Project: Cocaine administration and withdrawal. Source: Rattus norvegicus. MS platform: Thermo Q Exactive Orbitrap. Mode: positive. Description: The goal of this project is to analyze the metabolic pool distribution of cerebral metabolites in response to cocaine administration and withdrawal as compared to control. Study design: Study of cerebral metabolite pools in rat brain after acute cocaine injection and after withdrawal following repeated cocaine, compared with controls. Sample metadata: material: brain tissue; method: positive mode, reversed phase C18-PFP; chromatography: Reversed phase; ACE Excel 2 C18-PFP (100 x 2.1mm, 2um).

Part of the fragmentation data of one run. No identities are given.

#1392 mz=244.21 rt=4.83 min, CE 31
225.24/24, 226.19/999, 227.13/30

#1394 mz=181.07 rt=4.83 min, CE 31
132.10/42, 133.15/670, 134.13/999, 135.12/213, 149.00/176, 160.99/22, 162.00/46, 163.04/67

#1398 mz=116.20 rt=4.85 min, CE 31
70.09/999, 84.01/119, 88.15/21

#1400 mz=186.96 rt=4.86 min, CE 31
110.28/59, 111.11/87, 123.07/55, 126.15/98, 127.17/88, 129.19/270, 130.14/999, 139.12/56, 140.17/131, 141.12/111, 143.10/52, 145.16/81, 150.30/77, 151.11/77, 154.00/161, 155.04/399, 156.06/130, 158.19/59, 159.04/127, 168.07/480, 169.09/597, 170.03/129

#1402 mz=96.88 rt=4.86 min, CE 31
55.08/999, 56.09/23, 69.12/449, 79.01/123

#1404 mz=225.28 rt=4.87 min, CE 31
83.19/28, 100.10/999, 101.11/38, 109.19/20, 133.19/30, 143.21/65, 196.99/34, 207.24/28, 210.10/26

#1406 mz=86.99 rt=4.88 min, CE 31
55.22/60, 57.10/21, 69.20/999

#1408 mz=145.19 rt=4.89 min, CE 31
85.12/999, 86.12/62, 99.10/26, 103.17/39, 127.08/441

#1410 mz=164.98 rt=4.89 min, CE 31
132.04/101, 133.10/999, 134.01/30

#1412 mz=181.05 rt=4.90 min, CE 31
132.29/55, 133.16/629, 134.15/999, 135.12/185, 138.15/24, 148.99/98, 160.99/22, 162.00/44, 163.05/84

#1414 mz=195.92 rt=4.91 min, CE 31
89.14/167, 114.10/135, 121.26/86, 133.13/188, 135.15/192, 137.15/376, 138.28/159, 139.18/125, 149.12/187, 150.13/141, 151.07/715, 152.15/109, 153.14/153, 154.08/640, 163.14/998, 163.96/999, 165.13/107, 167.04/310, 168.16/169, 177.10/772, 178.04/631, 179.07/247

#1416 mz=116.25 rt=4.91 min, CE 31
70.10/999, 84.06/165, 85.12/22

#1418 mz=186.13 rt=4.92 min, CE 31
71.13/74, 97.12/53, 107.12/62, 110.06/999, 111.18/109, 123.29/45, 125.12/72, 126.06/137, 139.16/213, 140.19/79, 141.11/68, 143.14/115, 149.10/133, 153.02/195, 153.97/98, 157.12/160, 158.11/70, 159.08/65, 167.10/872, 168.17/432, 169.18/281, 170.11/58

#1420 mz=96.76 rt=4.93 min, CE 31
55.22/999, 68.03/87, 69.16/726, 79.25/363, 97.11/304

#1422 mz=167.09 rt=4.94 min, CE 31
107.11/31, 109.09/21, 120.11/354, 121.13/83, 123.15/46, 125.11/28, 134.94/999, 138.10/36, 139.15/37, 148.09/36, 149.11/134, 152.78/34

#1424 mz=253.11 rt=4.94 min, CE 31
119.17/21, 133.16/192, 147.16/135, 161.16/905, 162.14/58, 177.08/21, 179.18/27, 189.15/686, 190.16/46, 193.11/35, 202.17/38, 207.09/44, 217.10/29, 221.07/999, 222.19/29, 224.09/22, 225.15/82, 234.36/69, 235.18/243, 238.82/334

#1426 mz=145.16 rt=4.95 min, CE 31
85.11/999, 86.09/61, 99.18/22, 103.16/54, 127.06/456

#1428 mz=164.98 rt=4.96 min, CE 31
132.06/79, 132.98/999, 133.95/29

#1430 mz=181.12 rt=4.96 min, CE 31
132.30/40, 133.18/640, 134.12/999, 135.11/216, 149.02/59, 161.02/21, 162.08/52, 163.12/62

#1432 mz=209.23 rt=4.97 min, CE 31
167.16/30, 194.14/999, 195.14/122, 209.17/543

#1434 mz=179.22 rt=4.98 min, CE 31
67.11/46, 69.10/74, 81.12/198, 83.21/78, 95.12/527, 96.18/40, 105.18/178, 107.20/38, 109.10/999, 110.23/63, 119.21/335, 121.14/236, 122.41/48, 123.10/387, 132.19/45, 133.11/188, 134.14/53, 135.17/135, 137.11/134, 151.20/37, 161.13/311, 162.16/44

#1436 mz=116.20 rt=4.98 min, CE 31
70.09/999, 84.06/103, 88.13/20

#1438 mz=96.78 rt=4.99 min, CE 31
55.10/842, 67.13/48, 68.03/178, 69.20/999, 79.06/138, 82.21/35

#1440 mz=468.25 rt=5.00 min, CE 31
383.51/38, 392.19/25, 393.23/123, 394.22/40, 421.04/34, 422.22/24, 435.20/58, 436.29/34, 449.29/62, 450.47/179, 451.26/999, 458.69/51

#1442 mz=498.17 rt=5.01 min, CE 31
341.22/115, 350.24/123, 358.49/154, 377.06/154, 407.21/114, 430.34/113, 431.00/415, 434.86/109, 447.67/158, 451.19/286, 452.13/238, 453.12/179, 465.21/537, 466.28/288, 467.26/258, 469.34/167, 479.23/999, 480.20/385, 481.30/393, 483.86/121, 488.54/218, 489.27/192

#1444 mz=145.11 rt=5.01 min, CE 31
85.11/999, 86.11/62, 99.07/26, 103.11/48, 127.05/471

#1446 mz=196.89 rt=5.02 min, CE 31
95.05/52, 109.23/37, 123.11/51, 124.10/34, 137.09/190, 138.21/43, 141.19/66, 150.22/65, 151.17/406, 152.11/54, 153.07/58, 154.13/233, 155.19/44, 161.22/72, 164.00/209, 165.08/129, 167.10/75, 168.12/49, 169.21/81, 178.03/210, 179.10/999, 180.20/34

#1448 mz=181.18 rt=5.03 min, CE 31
132.20/45, 133.13/608, 134.15/999, 135.10/253, 149.02/78, 161.09/22, 162.00/45, 163.07/76

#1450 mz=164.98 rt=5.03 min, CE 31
132.06/66, 133.00/999

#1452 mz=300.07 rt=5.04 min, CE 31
281.12/27, 282.48/143, 283.12/999

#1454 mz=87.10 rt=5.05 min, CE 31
55.11/807, 57.18/96, 69.11/999

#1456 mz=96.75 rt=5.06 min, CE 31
55.20/999, 67.06/26, 69.31/768, 78.99/370

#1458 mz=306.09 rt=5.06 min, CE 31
145.04/106, 216.78/63, 271.19/680, 288.86/999

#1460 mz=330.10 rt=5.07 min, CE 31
295.11/999, 312.98/26

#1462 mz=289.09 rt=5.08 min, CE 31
100.08/22, 118.19/115, 144.10/105, 144.99/120, 241.97/39, 243.07/50, 245.13/26, 246.18/22, 256.01/40, 256.96/105, 261.08/31, 270.26/999, 271.17/304

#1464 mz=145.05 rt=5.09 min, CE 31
73.10/672, 85.11/999, 86.12/66, 98.10/25, 99.11/48, 100.96/25, 103.05/52, 126.26/30, 127.08/550

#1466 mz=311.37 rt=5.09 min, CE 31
166.44/67, 167.14/537, 218.85/88, 222.44/96, 237.19/88, 250.08/62, 251.17/72, 253.08/89, 264.95/81, 267.26/104, 278.22/570, 279.07/531, 280.28/202, 281.20/104, 283.76/113, 288.29/77, 292.20/180, 293.31/999, 294.32/176, 295.27/61, 296.59/80, 311.31/637

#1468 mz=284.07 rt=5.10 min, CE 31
191.15/29, 227.12/22, 251.12/42, 252.13/27, 265.13/66, 267.11/999

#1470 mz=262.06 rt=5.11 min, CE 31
161.12/178, 187.14/183, 189.28/205, 191.10/166, 201.13/283, 203.19/352, 205.12/191, 215.14/347, 216.03/204, 217.09/301, 218.35/173, 219.21/475, 228.93/515, 230.02/679, 231.20/221, 233.15/942, 234.11/265, 243.04/999, 244.09/473, 245.02/447, 247.98/272, 262.14/293

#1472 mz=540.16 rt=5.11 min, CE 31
282.31/76, 297.23/69, 410.94/69, 417.66/63, 425.17/80, 438.96/85, 479.04/157, 480.55/71, 481.53/64, 493.05/80, 494.22/70, 495.28/65, 507.16/250, 508.17/100, 509.23/191, 511.33/110, 521.23/355, 522.28/248, 523.20/999, 524.53/74, 525.43/79, 527.49/124

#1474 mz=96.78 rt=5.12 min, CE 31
55.19/554, 57.03/53, 69.10/999, 79.08/128

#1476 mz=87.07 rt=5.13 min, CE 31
55.10/999, 57.13/93, 69.07/848, 87.16/35

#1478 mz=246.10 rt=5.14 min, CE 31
84.17/25, 113.23/24, 156.15/75, 175.13/25, 185.19/23, 189.13/41, 199.04/136, 200.07/71, 201.06/59, 202.16/22, 203.02/86, 211.13/25, 213.05/103, 214.09/40, 214.99/75, 217.15/51, 219.09/28, 227.10/363, 228.28/414, 229.11/999, 231.19/27, 237.85/32

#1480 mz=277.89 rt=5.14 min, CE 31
113.09/54, 201.15/390, 217.14/119, 218.19/56, 219.20/341, 220.09/101, 221.17/149, 231.02/155, 232.07/67, 233.12/117, 234.31/112, 235.16/499, 241.21/282, 245.04/409, 246.06/124, 247.01/103, 249.03/152, 250.14/96, 259.14/999, 260.11/355, 261.17/77, 262.21/76

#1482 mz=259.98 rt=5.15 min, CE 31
94.14/131, 111.11/45, 146.10/99, 149.12/47, 158.15/81, 167.10/227, 175.21/43, 185.08/805, 186.10/220, 187.26/53, 199.10/104, 203.20/59, 204.12/999, 213.12/91, 215.04/44, 217.17/65, 227.05/195, 228.04/38, 231.05/76, 241.12/549, 242.14/113, 243.12/41

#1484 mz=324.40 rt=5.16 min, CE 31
100.09/371, 113.15/106, 128.15/37, 207.23/47, 220.30/58, 221.25/101, 222.19/41, 235.20/39, 239.32/55, 244.26/77, 250.33/38, 259.36/36, 261.24/65, 262.25/60, 280.27/77, 286.26/65, 287.29/226, 288.31/206, 304.49/50, 305.33/292, 306.29/999, 307.38/156

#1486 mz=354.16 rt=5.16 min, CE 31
103.12/868, 174.25/202, 174.94/999, 335.98/43, 336.70/292

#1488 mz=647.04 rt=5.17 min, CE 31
283.06/93, 322.71/130, 323.36/999, 324.34/889, 325.34/88, 339.67/93, 349.24/119, 350.49/86, 465.33/120, 466.29/108, 492.50/885, 493.43/405, 559.54/192, 560.45/89, 613.57/195, 614.82/454, 616.75/92, 626.03/117, 627.48/212, 628.47/331, 629.34/227, 645.47/159

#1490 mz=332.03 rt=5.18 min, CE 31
297.12/999, 315.15/24

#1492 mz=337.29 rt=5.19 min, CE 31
165.28/79, 167.24/59, 185.19/61, 197.11/138, 225.18/74, 263.29/999, 264.35/135, 277.40/135, 291.08/207, 292.07/71, 293.06/79, 304.49/320, 305.19/246, 306.17/124, 309.26/75, 318.61/612, 319.26/910, 319.97/200, 320.96/127, 322.49/59, 328.28/100, 337.38/368

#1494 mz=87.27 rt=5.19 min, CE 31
55.11/999, 57.23/85, 69.16/849, 87.16/20

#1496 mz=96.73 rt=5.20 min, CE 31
55.17/999, 69.03/691, 79.19/86

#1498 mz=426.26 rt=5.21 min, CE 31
355.27/186, 373.14/999, 390.34/35, 391.02/103

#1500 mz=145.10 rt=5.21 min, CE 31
85.11/999, 86.18/66, 99.17/27, 103.16/46, 127.03/518

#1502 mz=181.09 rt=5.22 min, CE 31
116.07/155, 132.31/60, 133.15/603, 134.14/999, 135.17/232, 149.09/48, 160.96/21, 162.10/55, 163.06/76, 164.03/22

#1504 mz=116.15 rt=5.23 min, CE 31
70.10/999, 84.15/81

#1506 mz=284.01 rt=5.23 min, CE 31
149.16/77, 177.14/68, 191.16/72, 209.22/74, 223.12/123, 225.18/93, 227.17/87, 237.02/141, 239.20/146, 241.16/71, 247.30/159, 248.44/63, 249.27/222, 251.08/410, 252.14/130, 253.06/89, 255.07/105, 257.05/90, 265.18/999, 266.07/291, 267.07/470, 267.95/61

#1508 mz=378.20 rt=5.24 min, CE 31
144.95/260, 215.68/20, 216.74/155, 288.98/326, 360.87/999

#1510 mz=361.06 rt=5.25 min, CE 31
200.36/176, 207.18/170, 214.88/156, 238.90/184, 265.19/143, 268.78/162, 277.16/162, 286.38/203, 299.14/187, 300.21/308, 301.18/211, 314.15/180, 315.21/569, 316.32/283, 318.82/209, 328.22/215, 329.11/321, 331.33/243, 340.01/159, 342.13/497, 343.18/551, 361.25/999

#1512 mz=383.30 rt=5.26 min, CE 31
147.13/120, 149.38/100, 251.12/122, 292.31/124, 293.13/290, 311.26/179, 320.24/133, 322.97/112, 327.17/464, 337.19/172, 342.11/98, 344.18/102, 350.97/255, 352.25/100, 359.30/228, 364.30/216, 365.10/999, 366.35/222, 366.97/91, 367.67/109, 374.25/85, 383.27/881
